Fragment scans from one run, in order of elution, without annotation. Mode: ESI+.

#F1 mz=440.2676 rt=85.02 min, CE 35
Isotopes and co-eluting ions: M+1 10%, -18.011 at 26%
{"Mz": [149.159,259.231,353.290,380.145,391.342,394.304,404.186,405.250,409.230,411.761,421.909,423.470],
 "height": [103,85,418,103,113,81,74,64,361,172,999,64]}

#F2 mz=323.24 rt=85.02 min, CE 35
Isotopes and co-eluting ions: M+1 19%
{"Mz": [105.052,123.125,135.176,141.134,142.941,149.089,157.151,165.193,169.056,171.039,179.149,181.038,183.082,185.127,194.886,197.019,199.163,203.261,205.053,207.170,209.200,211.202,223.011,225.286,227.157,235.109,247.209,261.110,263.191,268.264,277.180,287.194,302.006,305.307,308.264,314.250],
 "height": [74,75,65,120,166,144,136,74,170,111,82,175,91,214,94,310,76,85,76,178,84,145,111,144,65,74,121,205,153,386,193,127,73,999,78,295]}

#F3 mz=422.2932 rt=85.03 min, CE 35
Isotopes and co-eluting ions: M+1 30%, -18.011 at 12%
{"Mz": [119.051,169.035,184.824,197.130,253.075,256.809,265.249,271.313,280.883,288.214,302.977,306.937,311.369,337.335,345.194,347.139,355.400,357.441,358.261,359.041,363.415,373.103,377.173,386.869,403.824,404.448],
 "height": [300,70,145,233,156,240,387,140,451,163,160,266,432,999,260,333,968,999,535,214,334,205,335,160,150,998]}

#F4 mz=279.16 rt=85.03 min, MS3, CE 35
{"Mz": [82.807,88.932,94.852,107.297,109.017,117.224,119.083,120.810,132.893,134.864,136.954,141.079,145.095,146.996,149.081,150.996,155.033,158.771,161.133,165.118,169.196,183.105,187.030,197.088,201.128,203.011,207.233,207.862,211.462,219.179,221.238,233.233,237.042,243.264,260.566,261.237],
 "height": [58,57,37,66,116,34,75,40,32,25,124,43,52,78,47,143,30,23,53,72,262,184,30,72,42,197,26,24,25,91,399,170,73,148,63,999]}

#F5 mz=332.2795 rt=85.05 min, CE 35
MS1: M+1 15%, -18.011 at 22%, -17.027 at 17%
{"Mz": [120.976,126.012,149.052,154.904,159.026,176.965,183.208,185.029,202.135,207.130,209.068,215.004,220.022,225.263,235.906,236.993,238.212,240.231,242.982,244.934,253.119,254.290,255.071,261.311,265.303,271.986,279.223,283.242,288.012,293.988,297.103,298.373,301.074,305.122,314.109,314.937],
 "height": [178,80,69,579,119,58,335,69,119,59,253,60,96,479,226,64,80,288,101,123,466,82,306,133,231,144,519,460,85,150,549,265,339,329,798,999]}

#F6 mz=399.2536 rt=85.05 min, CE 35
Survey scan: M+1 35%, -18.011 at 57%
{"Mz": [138.973,227.197,245.191,255.112,261.250,269.209,277.272,279.204,282.122,283.306,285.195,295.115,299.361,309.338,311.161,311.780,313.374,325.211,327.238,331.879,339.063,340.422,344.652,361.743,381.261],
 "height": [49,33,47,71,36,128,132,52,82,103,126,36,107,33,260,50,21,68,94,51,40,28,34,84,999]}

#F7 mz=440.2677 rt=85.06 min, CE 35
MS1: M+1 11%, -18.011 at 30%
{"Mz": [142.023,148.844,163.033,172.991,183.022,185.180,190.803,203.213,216.949,229.135,259.262,294.731,299.258,301.039,341.166,342.159,347.887,349.334,351.348,353.227,357.282,369.244,385.866,387.105,390.786,395.874,398.105,399.233,402.495,404.188,404.859,407.907,408.956,412.238,422.127,423.355],
 "height": [89,42,49,32,52,66,42,42,49,46,78,83,87,49,40,35,79,51,62,157,30,29,28,211,36,31,105,62,25,48,67,70,65,35,999,120]}

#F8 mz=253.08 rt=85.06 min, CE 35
{"Mz": [95.070,103.873,108.962,112.984,123.020,127.021,133.063,135.126,141.148,151.083,157.102,158.971,161.068,165.020,167.012,170.880,172.847,176.960,179.198,182.983,185.114,186.050,193.022,195.239,197.088,199.184,204.909,207.176,207.937,209.228,211.091,215.979,217.004,225.058,235.203,238.100],
 "height": [33,13,25,29,83,173,16,15,34,206,63,31,21,23,13,27,20,15,21,50,12,58,96,50,111,73,35,108,13,25,71,20,158,65,999,60]}

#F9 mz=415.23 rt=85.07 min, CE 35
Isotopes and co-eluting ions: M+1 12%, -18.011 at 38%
{"Mz": [211.198,240.295,242.886,247.135,257.095,283.123,283.933,285.278,293.242,299.083,303.178,311.330,312.094,313.202,315.235,321.263,325.873,327.128,329.257,340.998,345.241,355.149,366.030,372.272,379.211,383.465,387.461,396.764,397.473],
 "height": [120,77,172,102,260,371,508,183,255,120,214,197,318,999,247,111,154,775,574,390,334,583,492,396,174,447,143,925,996]}

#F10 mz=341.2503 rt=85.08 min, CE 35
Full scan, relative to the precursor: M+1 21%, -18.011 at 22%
{"Mz": [120.872,132.952,135.021,147.042,149.145,161.066,163.063,183.071,231.282,245.149,247.247,257.264,259.137,271.178,295.231,297.318,299.143,303.173,305.183,313.351,323.247],
 "height": [22,12,42,13,13,11,20,11,75,25,102,19,14,13,27,12,24,12,71,11,999]}

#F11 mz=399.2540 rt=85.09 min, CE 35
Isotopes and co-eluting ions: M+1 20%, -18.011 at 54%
{"Mz": [172.935,202.861,227.022,241.244,242.154,254.089,257.178,275.059,279.147,283.184,285.345,297.137,311.216,367.696,381.255],
 "height": [96,37,44,44,81,172,51,61,44,283,170,30,356,37,999]}

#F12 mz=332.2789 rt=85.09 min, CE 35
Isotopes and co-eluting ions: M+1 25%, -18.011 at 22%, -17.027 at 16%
{"Mz": [123.048,151.169,155.022,162.981,165.179,168.877,173.013,174.989,183.192,198.835,203.058,204.072,213.142,219.140,227.083,235.213,237.198,239.166,248.975,253.212,265.321,272.222,273.326,279.308,283.157,296.185,296.916,300.919,314.114,315.107],
 "height": [174,216,86,111,51,112,84,70,310,163,88,57,83,149,50,91,121,404,37,246,57,416,139,975,398,104,270,210,999,996]}

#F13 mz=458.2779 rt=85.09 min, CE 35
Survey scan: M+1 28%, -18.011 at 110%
{"Mz": [179.078,199.186,206.050,208.925,238.097,255.903,278.928,281.297,283.339,288.134,289.164,318.302,342.129,347.966,352.813,371.226,372.088,377.248,387.711,390.705,391.413,394.157,402.480,408.276,409.403,412.297,421.656,423.197,427.110,431.353,439.483,440.130,441.194],
 "height": [37,38,30,45,32,67,66,73,28,42,57,70,44,98,85,65,213,36,41,200,262,131,84,161,133,392,245,68,654,94,459,999,341]}

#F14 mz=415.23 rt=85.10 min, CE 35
{"Mz": [140.907,151.119,169.052,179.139,208.185,219.093,228.971,239.279,243.188,260.108,269.144,271.013,293.300,299.095,303.323,305.317,313.203,315.025,323.275,324.316,327.378,328.091,340.845,343.158,349.071,351.297,355.303,366.043,368.800,374.129,383.328,384.265,387.174,396.406,397.354,398.433],
 "height": [145,108,77,65,144,79,89,330,91,82,160,120,164,191,78,83,243,103,220,137,139,76,215,88,81,79,250,369,116,115,256,213,65,314,999,129]}

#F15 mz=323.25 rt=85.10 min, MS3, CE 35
{"Mz": [120.908,123.179,126.925,129.043,131.176,135.241,141.042,143.025,145.187,149.092,151.215,153.156,155.007,157.012,163.036,167.120,168.967,170.890,183.052,186.894,197.204,205.110,209.256,211.181,225.227,239.152,242.936,244.584,245.359,247.259,267.226,277.376,281.180,287.244,295.273,305.271],
 "height": [35,27,25,35,26,24,36,62,28,48,59,25,77,24,30,34,181,38,307,27,297,27,38,33,41,30,39,51,133,227,39,50,86,119,170,999]}

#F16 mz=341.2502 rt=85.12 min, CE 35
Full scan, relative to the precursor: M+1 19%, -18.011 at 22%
{"Mz": [109.083,121.041,135.016,148.986,156.935,165.036,169.104,173.159,187.144,205.102,231.061,245.124,259.235,299.171,305.231,323.267],
 "height": [12,24,33,17,20,11,12,18,17,14,64,21,20,11,25,999]}

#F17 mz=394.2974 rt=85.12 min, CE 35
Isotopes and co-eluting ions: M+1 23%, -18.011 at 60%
{"Mz": [122.077,155.869,195.040,212.937,224.908,240.997,247.309,253.200,254.148,257.238,258.947,261.055,265.280,269.122,271.251,303.717,310.382,314.853,326.373,327.330,331.080,341.243,345.413,348.332,349.676,351.433,352.685,353.341,358.810,363.366,366.141,374.335,376.243,377.258],
 "height": [31,46,49,42,87,93,77,59,118,45,88,86,22,51,93,55,43,55,180,118,89,999,51,120,40,26,55,44,121,62,44,95,512,141]}

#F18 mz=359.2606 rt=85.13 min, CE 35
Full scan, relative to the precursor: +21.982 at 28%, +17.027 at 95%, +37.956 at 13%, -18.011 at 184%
{"Mz": [189.056,229.194,233.047,238.843,247.242,251.291,255.260,265.262,272.905,291.124,305.251,310.280,313.182,315.369,318.095,323.336,340.772,341.401,342.306],
 "height": [13,11,16,18,36,164,12,101,10,12,11,16,15,37,18,42,218,999,25]}

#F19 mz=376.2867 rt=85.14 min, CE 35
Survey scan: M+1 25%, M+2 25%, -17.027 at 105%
{"Mz": [135.149,137.070,153.140,181.023,191.051,195.992,215.121,217.075,248.737,257.113,259.217,269.076,271.019,280.115,285.987,291.304,309.167,316.207,327.289,330.033,340.706,341.373,356.331,357.969,358.670,359.278],
 "height": [16,121,53,48,18,35,40,54,15,13,39,16,46,13,36,57,113,40,266,21,333,999,41,73,460,426]}

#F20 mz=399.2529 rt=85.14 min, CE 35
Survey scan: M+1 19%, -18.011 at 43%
{"Mz": [124.944,148.916,181.909,193.144,209.110,227.201,228.047,239.974,241.180,249.299,255.121,257.149,269.197,271.067,277.202,282.140,283.301,284.209,296.341,297.206,299.115,309.182,311.234,313.335,325.161,325.910,327.136,339.319,353.157,355.305,358.113,363.278,364.305,381.252,382.134,389.939],
 "height": [57,32,18,34,33,155,97,22,111,20,37,67,73,28,51,138,301,27,44,268,200,106,482,48,98,32,114,41,122,70,51,134,35,999,81,32]}

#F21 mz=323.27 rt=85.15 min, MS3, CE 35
{"Mz": [105.003,110.815,121.291,132.980,141.010,153.105,155.094,157.176,166.985,169.130,171.224,181.226,183.132,185.183,193.050,197.068,199.051,205.090,209.076,211.054,216.901,223.288,225.094,239.239,241.162,245.282,247.272,249.301,265.119,267.190,277.313,281.161,287.324,295.083,303.196,305.263],
 "height": [112,29,27,52,51,47,64,48,59,141,100,46,295,36,35,182,61,87,40,103,32,66,35,57,62,130,253,36,44,112,58,54,92,122,86,999]}

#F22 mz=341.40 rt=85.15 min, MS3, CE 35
{"Mz": [121.098,122.892,135.138,145.011,147.103,149.412,150.803,159.031,185.332,215.186,217.190,219.027,228.764,233.227,251.280,265.591,269.084,323.333],
 "height": [48,28,65,57,26,61,65,186,67,74,64,16,61,52,182,73,35,999]}

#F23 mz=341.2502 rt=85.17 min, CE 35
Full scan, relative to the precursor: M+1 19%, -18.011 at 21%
{"Mz": [121.046,132.888,134.990,142.958,148.996,161.032,175.138,187.108,231.086,245.081,247.169,295.255,299.319,305.283,323.253],
 "height": [23,11,29,13,26,15,16,17,44,11,65,14,12,26,999]}

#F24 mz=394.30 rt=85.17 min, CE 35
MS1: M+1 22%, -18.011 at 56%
{"Mz": [145.152,157.183,179.138,184.996,198.210,211.960,227.281,237.141,241.293,269.179,291.204,297.228,332.073,341.293,346.126,357.888,358.966,377.306],
 "height": [46,21,93,14,26,50,55,39,30,33,23,43,65,999,13,63,229,35]}

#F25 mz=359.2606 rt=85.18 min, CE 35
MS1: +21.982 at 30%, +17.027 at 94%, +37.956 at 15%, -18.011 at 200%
{"Mz": [159.003,162.933,197.066,201.037,227.090,247.079,251.241,265.192,285.026,290.971,310.173,313.199,315.364,323.262,325.669,341.339],
 "height": [54,16,20,68,30,56,105,24,35,16,29,72,29,65,17,999]}

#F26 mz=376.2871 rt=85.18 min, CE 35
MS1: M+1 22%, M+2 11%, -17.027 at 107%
{"Mz": [201.143,225.127,245.978,271.121,276.882,291.041,295.105,308.981,310.072,326.763,330.411,340.046,341.322,345.131,347.130,358.226,359.147],
 "height": [23,58,38,18,20,24,49,43,28,147,15,21,999,101,36,377,754]}

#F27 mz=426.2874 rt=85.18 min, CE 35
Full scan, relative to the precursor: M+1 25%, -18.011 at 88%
{"Mz": [123.027,151.013,157.869,183.008,186.954,205.050,245.163,250.930,257.159,265.005,265.945,268.017,272.056,273.163,281.265,291.937,306.203,311.986,322.302,326.082,354.247,355.400,356.862,359.198,367.399,368.282,377.298,379.655,381.445,389.398,391.186,394.988,407.711,408.314,409.345,411.390],
 "height": [34,34,23,21,29,33,27,60,45,33,40,21,97,66,50,33,33,46,60,129,25,42,59,24,83,91,95,100,150,78,25,43,164,999,324,59]}

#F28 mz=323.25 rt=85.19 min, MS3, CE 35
{"Mz": [93.026,106.867,116.957,120.890,130.955,135.155,139.147,147.075,155.097,157.134,161.227,163.141,169.040,171.044,183.070,185.151,188.916,190.891,195.022,197.047,204.962,211.233,213.302,227.251,239.114,241.251,245.098,247.305,267.237,277.245,281.145,287.227,295.216,301.210,303.113,305.269],
 "height": [59,55,61,87,71,51,68,69,65,57,54,62,242,68,249,78,52,95,108,456,105,103,114,99,118,119,181,422,54,84,59,116,134,84,75,999]}

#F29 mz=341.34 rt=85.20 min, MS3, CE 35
{"Mz": [108.879,120.700,122.873,134.903,145.298,159.017,161.310,173.015,177.097,178.824,187.236,197.108,201.345,214.753,232.790,247.119,252.158,284.358,294.858,305.302,313.123,321.289,323.242],
 "height": [17,89,20,69,87,196,45,354,35,27,97,25,31,57,158,47,23,90,45,23,185,35,999]}

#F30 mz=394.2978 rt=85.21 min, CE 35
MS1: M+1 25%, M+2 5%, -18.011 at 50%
{"Mz": [135.076,155.033,183.064,199.014,206.193,241.222,243.127,247.047,251.152,255.164,259.055,264.219,267.043,271.234,278.210,296.941,308.141,314.854,323.395,327.230,329.191,335.258,341.309,344.936,359.070,363.053,364.026,376.012,377.274,385.140,385.899],
 "height": [50,53,12,20,16,22,15,25,15,71,61,68,82,87,49,56,14,35,92,127,35,26,999,160,147,22,137,398,63,13,52]}

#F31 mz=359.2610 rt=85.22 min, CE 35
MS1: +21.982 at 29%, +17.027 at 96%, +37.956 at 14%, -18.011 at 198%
{"Mz": [135.109,165.156,187.143,228.907,233.059,245.271,251.154,282.123,313.225,315.337,323.291,328.217,330.967,340.672,341.379],
 "height": [11,13,22,14,14,41,171,12,26,22,45,69,10,156,999]}

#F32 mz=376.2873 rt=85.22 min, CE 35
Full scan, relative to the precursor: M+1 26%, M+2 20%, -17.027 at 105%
{"Mz": [136.021,139.074,154.962,161.210,163.199,166.125,167.181,177.075,187.050,226.205,226.897,228.812,243.285,245.058,256.995,281.340,292.980,297.230,301.202,305.287,309.375,314.037,322.809,326.956,334.966,341.262,344.990,345.903,347.057,353.302,358.180,359.098],
 "height": [62,52,24,26,11,17,19,26,83,28,43,57,51,39,21,26,65,45,59,27,43,92,23,84,57,999,58,15,13,45,420,715]}

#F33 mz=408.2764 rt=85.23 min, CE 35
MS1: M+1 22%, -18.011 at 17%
{"Mz": [117.049,135.160,147.133,169.174,173.063,182.959,185.040,196.949,205.195,208.186,225.080,226.876,229.200,241.177,243.045,255.241,265.285,270.907,285.127,293.755,299.173,305.240,320.214,323.376,330.198,341.296,350.913,359.101,365.689,371.416,372.724,376.972,380.316,388.247,390.257,391.154],
 "height": [26,50,40,33,27,26,22,28,21,25,39,51,39,94,52,39,74,30,41,23,31,22,27,258,49,999,18,129,15,22,28,37,61,39,624,198]}

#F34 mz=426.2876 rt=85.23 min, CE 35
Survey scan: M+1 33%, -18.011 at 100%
{"Mz": [148.991,173.120,196.967,239.089,261.852,298.365,329.978,370.074,389.671,390.996,401.209,408.274,409.230,411.013],
 "height": [29,35,38,121,174,115,170,99,96,38,70,999,48,165]}

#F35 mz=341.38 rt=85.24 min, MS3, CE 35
{"Mz": [106.986,109.096,110.928,123.053,135.149,142.883,149.188,156.781,170.986,182.970,213.434,233.026,251.184,259.418,269.243,313.385,323.383],
 "height": [95,47,178,163,150,83,83,133,166,65,224,314,340,116,329,111,999]}

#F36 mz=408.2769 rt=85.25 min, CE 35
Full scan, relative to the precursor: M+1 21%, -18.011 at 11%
{"Mz": [160.886,168.846,173.070,198.963,243.249,253.244,261.096,264.925,270.248,277.839,285.313,305.891,315.108,323.261,327.376,341.351,348.114,352.291,355.237,363.138,373.025,389.830,390.452,391.199],
 "height": [58,92,183,46,134,109,80,24,51,139,163,85,34,999,90,850,37,112,144,78,96,220,753,264]}

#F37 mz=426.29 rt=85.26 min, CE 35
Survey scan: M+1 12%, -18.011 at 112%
{"Mz": [146.922,174.944,218.912,228.910,250.295,272.216,283.873,290.212,295.041,299.124,309.790,322.099,326.231,329.114,332.030,343.057,357.203,368.339,376.878,385.092,392.414,395.430,398.108,408.222,409.110,410.968],
 "height": [32,20,23,23,31,19,29,22,19,41,26,16,61,12,15,26,21,21,97,115,78,83,71,999,446,59]}

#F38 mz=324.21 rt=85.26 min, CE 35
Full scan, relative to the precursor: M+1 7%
{"Mz": [212.155,268.168],
 "height": [38,999]}

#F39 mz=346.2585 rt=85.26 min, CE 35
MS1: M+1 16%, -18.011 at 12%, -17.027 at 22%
{"Mz": [120.881,135.171,139.090,149.055,151.171,153.087,156.948,168.835,183.044,185.074,203.159,211.058,213.227,220.807,225.059,227.260,229.888,230.896,235.050,249.101,251.298,257.777,261.070,269.273,275.307,279.339,283.160,286.267,293.296,295.326,296.983,310.918,315.023,319.295,328.096,329.152],
 "height": [43,79,40,43,60,90,39,59,107,101,65,86,186,42,58,104,78,45,96,80,172,60,71,139,61,187,63,112,292,66,139,429,141,41,999,355]}

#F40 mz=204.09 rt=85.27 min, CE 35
{"Mz": [79.979,83.920,95.936,97.076,113.924,126.003,126.935,137.967,143.965,144.975,150.036,155.955,162.199,162.901,167.969,186.023],
 "height": [17,15,98,15,541,522,56,240,999,125,54,243,13,22,918,615]}

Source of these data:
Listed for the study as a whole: food metagenome, blank sample
Mass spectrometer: LTQ-FT (Thermo Fisher Scientific)
This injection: food: Lactic acid bacteria beverages; organism: food metagenome
Study: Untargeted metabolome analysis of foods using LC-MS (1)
